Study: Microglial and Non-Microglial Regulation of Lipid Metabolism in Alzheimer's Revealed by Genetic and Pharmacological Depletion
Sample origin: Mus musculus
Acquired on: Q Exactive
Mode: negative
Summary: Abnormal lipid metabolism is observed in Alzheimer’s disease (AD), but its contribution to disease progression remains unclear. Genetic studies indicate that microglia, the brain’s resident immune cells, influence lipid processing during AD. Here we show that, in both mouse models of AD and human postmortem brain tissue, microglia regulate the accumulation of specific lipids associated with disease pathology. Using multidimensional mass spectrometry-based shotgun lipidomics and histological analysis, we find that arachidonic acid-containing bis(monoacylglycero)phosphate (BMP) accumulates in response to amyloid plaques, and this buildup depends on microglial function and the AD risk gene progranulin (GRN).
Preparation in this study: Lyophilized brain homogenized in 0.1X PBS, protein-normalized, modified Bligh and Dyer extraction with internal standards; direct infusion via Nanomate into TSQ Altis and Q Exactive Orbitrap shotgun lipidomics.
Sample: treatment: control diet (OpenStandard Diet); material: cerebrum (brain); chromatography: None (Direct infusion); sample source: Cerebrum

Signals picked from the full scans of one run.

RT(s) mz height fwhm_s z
97 776.506 3.0e4 4 -
97 771.475 2.9e4 10 -
97 651.405 2.9e4 10 -
97 611.094 2.9e4 9 -
97 749.528 2.9e4 10 -
97 588.505 2.8e4 4 -
97 623.295 2.8e4 8 -
97 729.541 2.8e4 10 -
97 639.591 2.7e4 17 -
97 911.557 2.6e4 11 -
97 842.931 2.6e4 10 -
97 583.528 2.5e4 10 -
97 913.578 2.4e4 3 -
97 777.768 2.4e4 16 -
97 569.403 2.4e4 5 -
97 645.476 2.4e4 5 -
97 587.429 2.4e4 7 -
97 750.740 2.3e4 9 -
97 874.605 2.2e4 13 -
97 577.372 2.1e4 6 -
97 742.938 2.0e4 13 -
97 581.273 2.0e4 5 -
97 722.450 2.0e4 10 -
97 575.465 2.0e4 10 -
97 836.576 1.9e4 18 -
97 671.596 1.9e4 5 -
97 657.484 1.9e4 4 -
97 724.651 1.8e4 5 -
97 736.438 1.8e4 6 -
97 668.589 1.7e4 12 -
97 850.569 1.4e4 7 -
97 679.358 3.4e4 4 -
97 801.402 3.1e4 8 -
97 844.604 3.0e4 13 -
97 795.442 2.9e4 4 -
97 577.445 2.8e4 9 -
97 770.425 2.7e4 10 -
97 966.849 2.6e4 8 -
97 884.608 2.3e4 8 -
97 711.366 2.3e4 9 -
97 774.526 2.2e4 6 -
97 917.486 2.1e4 20 -
97 579.533 1.9e4 6 -
97 603.249 1.9e4 5 -
97 983.843 1.9e4 12 -
97 704.958 1.7e4 9 -
97 927.934 1.7e4 6 -
97 603.425 1.6e4 4 -
98 667.650 2.5e4 10 -
98 564.341 2.3e4 9 -
99 711.978 2.6e4 12 -
100 880.509 2.0e4 4 -
100 626.542 1.8e4 7 -
100 779.710 1.7e4 4 -
100 681.665 1.6e4 6 -
100 666.441 1.5e4 8 -
100 638.294 1.3e4 5 -
100 604.313 3.3e4 7 -
100 593.406 2.8e4 5 -
100 607.359 2.2e4 6 -
100 785.992 2.0e4 4 -
100 830.589 1.9e4 4 -
100 685.515 1.9e4 13 -
100 555.524 1.8e4 14 -
100 818.580 1.8e4 5 -
100 635.595 1.6e4 4 -
100 651.133 1.4e4 3 -
100 820.947 1.3e4 3 -
101 913.578 3.2e4 5 -
101 796.484 2.7e4 3 2
101 647.463 2.3e4 11 -
101 913.528 2.2e4 6 -
101 768.528 2.2e4 11 -
101 758.468 2.0e4 3 -
101 937.938 1.9e4 4 -
101 672.505 1.5e4 4 -
101 859.471 1.4e4 4 -
101 704.404 1.8e4 5 -
102 780.528 2.1e4 6 -
102 712.463 1.4e4 4 -
102 870.619 1.6e4 4 -
102 613.539 1.6e4 6 -
102 651.554 1.5e4 7 -
105 704.958 1.7e4 4 -
106 775.933 1.5e4 4 -
106 586.431 1.3e4 4 -
106 882.848 1.3e4 5 -
106 754.440 1.3e4 5 -
106 577.481 1.3e4 5 -
106 861.942 1.2e4 4 -
107 880.506 1.6e4 5 -
108 771.978 2.4e4 6 -
108 835.571 2.3e4 4 -
108 721.460 2.1e4 3 -
108 871.532 2.0e4 3 -
108 971.939 1.7e4 10 -
108 581.273 1.7e4 6 -
108 671.560 1.4e4 7 -
109 892.616 3.4e4 6 -
109 776.556 3.1e4 10 -
109 818.531 2.3e4 40 -
109 835.584 1.8e4 12 -
109 928.698 1.8e4 5 -
109 754.572 1.6e4 5 -
109 752.007 2.5e4 14 -
109 732.479 2.5e4 13 -
109 794.567 2.2e4 40 -
109 659.944 1.9e4 11 -
109 818.579 1.6e4 5 -
109 768.543 1.5e4 3 -
110 604.324 2.8e4 21 -
110 862.554 2.7e4 22 -
110 722.511 2.6e4 11 -
110 789.475 2.6e4 11 -
110 910.936 2.5e4 21 -
110 880.508 2.4e4 19 -
110 684.539 2.2e4 3 -
110 830.589 2.1e4 5 -
110 559.398 2.0e4 8 -
110 744.951 1.9e4 16 -
110 976.781 1.9e4 7 -
110 750.740 1.9e4 5 -
110 827.941 1.8e4 8 -
110 860.523 1.7e4 7 -
110 703.516 1.6e4 6 -
110 870.620 1.6e4 6 -
110 597.435 1.5e4 5 -
110 712.985 2.8e4 9 -
110 712.463 2.0e4 8 -
111 595.492 2.6e4 9 -
111 746.468 2.3e4 23 2
111 644.957 2.2e4 13 -
111 819.515 2.1e4 16 -
111 557.419 1.9e4 15 -
111 803.561 1.9e4 5 -
111 571.348 1.8e4 14 -
111 842.502 1.6e4 5 -
111 601.360 1.4e4 9 -
111 758.468 2.7e4 7 -
111 771.476 2.6e4 7 -
111 686.519 2.6e4 22 -
111 644.385 2.4e4 6 -
111 711.366 1.7e4 8 -
111 690.586 1.6e4 4 -
111 654.288 1.4e4 8 -
111 847.640 1.4e4 4 -
112 742.938 2.0e4 13 -
112 697.596 1.4e4 6 -
113 700.498 2.4e4 14 -
113 871.947 1.8e4 11 -
113 645.476 1.6e4 6 -
113 624.951 1.3e4 10 -
113 638.294 1.3e4 3 -
113 611.502 1.5e4 5 -
113 700.482 1.5e4 4 -
114 721.461 2.3e4 7 -
114 634.335 1.5e4 6 -
114 902.932 1.5e4 9 -
114 567.497 1.5e4 3 -
115 567.272 1.6e4 4 -
115 822.539 1.5e4 4 -
115 748.035 1.9e4 6 -
115 582.516 1.4e4 4 -
116 681.471 1.5e4 5 -
117 910.936 2.5e4 13 -
117 826.567 1.9e4 16 -
117 675.485 1.9e4 3 -
117 820.948 1.5e4 4 -
117 695.462 3.3e4 14 -
117 749.529 3.2e4 10 -
117 716.521 2.7e4 20 -
117 765.524 2.3e4 14 -
117 889.559 2.1e4 8 -
117 704.958 2.0e4 15 -
117 845.607 1.9e4 3 -
117 703.516 1.8e4 13 -
117 635.596 1.8e4 5 -
118 841.499 3.2e4 14 -
118 944.541 3.2e4 3 -
118 774.527 3.2e4 14 -
118 679.358 3.1e4 8 -
118 809.550 3.0e4 16 -
118 746.970 2.9e4 9 -
118 984.823 2.9e4 14 -
118 664.425 2.9e4 19 -
118 892.531 2.8e4 20 -
118 585.487 2.7e4 15 -
118 776.555 2.6e4 5 -
118 571.434 2.5e4 20 -
118 911.558 2.5e4 10 -
118 704.405 2.5e4 4 -
118 852.572 2.4e4 18 -
118 563.333 2.3e4 12 -
118 569.403 2.2e4 23 -
118 751.679 2.2e4 13 -
118 563.502 2.2e4 7 -
118 693.869 2.2e4 3 -
118 742.384 2.2e4 25 -
118 729.454 2.0e4 11 -
118 729.541 1.9e4 12 -
118 711.366 1.8e4 11 -
118 693.809 1.7e4 3 -
118 776.506 3.3e4 9 -
118 856.506 2.5e4 3 -
118 785.992 2.5e4 8 -
118 639.591 2.5e4 13 -
118 581.273 2.2e4 4 -
118 817.500 2.0e4 14 -
118 638.293 1.8e4 5 -
118 892.639 1.3e4 5 -
119 731.549 1.8e4 10 -
119 592.947 3.2e4 20 -
119 758.531 2.6e4 17 -
119 690.386 1.9e4 6 -
119 719.466 1.9e4 7 -
119 747.495 1.5e4 13 -
119 646.360 1.4e4 4 -
120 907.531 3.1e4 9 -
120 739.379 3.0e4 14 -
120 611.523 3.0e4 13 -
120 836.576 3.0e4 7 -
120 884.609 2.9e4 8 -
120 604.313 2.9e4 7 -
120 694.677 2.7e4 3 -
120 584.474 2.6e4 14 -
120 874.605 2.4e4 7 -
120 765.695 2.3e4 6 -
120 583.528 2.2e4 2 -
120 611.587 2.2e4 7 -
120 575.466 2.2e4 18 -
120 822.540 2.1e4 7 -
120 697.596 2.1e4 4 -
120 825.452 2.0e4 9 -
120 660.386 1.9e4 6 -
120 736.438 1.8e4 8 -
120 642.494 1.7e4 6 -
120 659.548 3.2e4 15 -
120 577.445 3.1e4 3 -
120 860.542 2.9e4 8 -
120 776.557 2.9e4 6 1
120 722.451 2.8e4 15 -
120 597.571 2.8e4 9 -
120 785.551 2.8e4 17 -
120 781.531 2.6e4 10 -
120 637.538 2.4e4 5 -
120 819.515 2.2e4 6 -
120 651.133 2.2e4 14 -
120 681.665 2.1e4 3 -
120 777.768 2.1e4 4 -
120 553.278 2.1e4 16 -
120 784.511 2.1e4 5 -
120 993.925 1.8e4 4 -
120 750.740 1.7e4 4 -
120 936.838 1.6e4 3 -
120 597.435 1.6e4 6 -
120 655.550 1.6e4 3 -
121 838.539 2.8e4 10 -
121 571.455 1.9e4 6 -
121 668.589 1.5e4 10 -
122 603.249 2.6e4 12 -
122 647.237 1.7e4 13 -
122 711.977 3.3e4 3 -
122 551.502 2.3e4 9 -
122 758.969 2.0e4 4 -
122 917.852 2.0e4 11 -
122 754.572 1.8e4 4 -
122 958.919 1.8e4 4 -
123 609.947 3.3e4 7 -
123 901.542 1.9e4 7 -
123 971.939 1.7e4 4 -
123 827.941 1.4e4 3 -
124 780.528 3.0e4 7 -
124 771.978 2.5e4 15 -
124 639.591 2.1e4 5 -
124 681.664 2.0e4 3 -
124 579.533 1.9e4 8 -
124 866.589 1.8e4 5 -
124 555.460 1.8e4 4 -
124 626.542 1.7e4 6 -
124 584.415 1.5e4 7 -
125 747.533 2.0e4 4 -
125 573.328 1.9e4 24 -
125 783.978 1.9e4 4 -
125 675.484 1.8e4 4 -
125 721.461 1.4e4 5 -
126 659.945 2.3e4 4 -
126 749.530 2.2e4 8 -
126 861.231 1.9e4 9 -
127 968.941 3.3e4 9 -
127 882.848 2.0e4 6 -
127 583.528 1.9e4 8 -
127 644.957 1.7e4 3 -
127 900.858 1.5e4 7 -
127 709.941 1.4e4 5 -
127 665.349 1.4e4 7 -
127 563.118 1.4e4 5 -
127 934.939 3.2e4 8 -
127 703.192 2.6e4 6 -
127 699.476 2.2e4 2 -
127 633.330 2.1e4 11 -
127 655.549 1.9e4 3 -
127 613.539 1.8e4 12 -
127 637.539 1.6e4 5 -
127 803.561 1.5e4 4 -
127 710.636 1.4e4 6 -
128 860.541 1.5e4 6 -
131 714.496 2.5e4 8 -
131 820.947 2.2e4 11 -
131 802.956 1.9e4 15 -
131 553.445 1.8e4 10 -
131 703.192 1.6e4 9 -
131 834.946 1.6e4 11 -
131 993.925 1.5e4 4 -
131 746.468 2.5e4 12 -
131 650.615 1.9e4 4 -
131 685.515 1.7e4 6 -
131 702.541 1.5e4 3 -
131 871.531 1.3e4 4 -
132 893.618 1.5e4 7 -
132 694.677 1.1e4 4 -
132 774.496 3.1e4 5 -
132 744.951 2.0e4 6 -
132 790.936 2.0e4 4 -
132 647.237 1.5e4 5 -
132 785.991 1.5e4 6 -
132 860.524 1.4e4 5 -
133 796.985 2.5e4 13 -
133 553.278 2.0e4 8 -
133 585.507 1.9e4 8 -
133 567.272 1.8e4 10 -
133 747.533 1.7e4 5 -
133 961.935 1.7e4 8 -
133 884.608 1.3e4 8 -
133 834.566 3.3e4 4 -
133 678.463 3.1e4 6 -
133 776.556 2.4e4 12 -
133 746.970 2.1e4 5 -
133 812.443 2.0e4 17 -
133 660.386 2.0e4 5 -
133 902.932 2.0e4 7 -
133 747.495 1.9e4 4 -
133 729.455 1.8e4 4 -
133 845.608 1.8e4 9 -
133 861.231 1.7e4 3 -
133 686.519 1.7e4 9 -
133 682.443 1.6e4 4 -
133 577.445 1.6e4 6 -
133 571.348 1.5e4 4 -
133 594.288 1.3e4 3 -
134 986.931 2.2e4 20 -
134 670.957 2.2e4 5 -
134 771.953 1.5e4 9 -
134 920.940 1.5e4 19 -
134 624.951 1.4e4 5 -
134 634.334 1.7e4 4 -
134 668.961 1.2e4 4 -
135 882.847 1.8e4 7 -
136 842.502 1.2e4 4 -
137 808.568 1.3e4 4 -
137 747.495 1.6e4 7 -
137 694.677 1.6e4 5 -
138 722.467 3.1e4 13 -
138 711.977 2.6e4 11 -
138 827.941 1.8e4 8 -
138 993.924 1.5e4 3 -
139 842.931 3.3e4 6 -
139 609.947 2.8e4 25 -
139 644.385 2.7e4 32 -
139 746.485 2.1e4 18 -
139 609.287 3.0e4 12 -
139 626.542 2.0e4 5 -
139 852.572 2.0e4 6 -
139 555.461 1.9e4 14 -
139 651.405 1.9e4 17 -
139 702.542 1.9e4 6 -
139 900.857 1.7e4 4 -
139 590.949 1.7e4 12 -
139 699.476 1.6e4 5 -
139 834.946 1.5e4 3 -
140 822.540 2.6e4 13 -
140 593.128 2.3e4 17 -
140 704.405 2.3e4 15 -
140 876.621 2.2e4 5 -
140 971.940 2.0e4 12 -
140 846.525 2.0e4 5 -
140 660.386 2.0e4 3 -
140 690.942 1.8e4 21 -
140 640.558 1.6e4 5 -
140 597.472 1.6e4 5 -
140 696.467 1.6e4 6 -
140 937.938 2.4e4 13 -
141 787.394 2.8e4 13 -
141 836.576 2.3e4 13 -
141 685.515 2.1e4 6 -
141 558.459 2.0e4 9 -
141 874.605 2.0e4 11 -
141 816.530 1.9e4 3 -
141 750.740 1.9e4 9 -
141 573.328 1.8e4 12 -
142 585.486 3.2e4 9 -
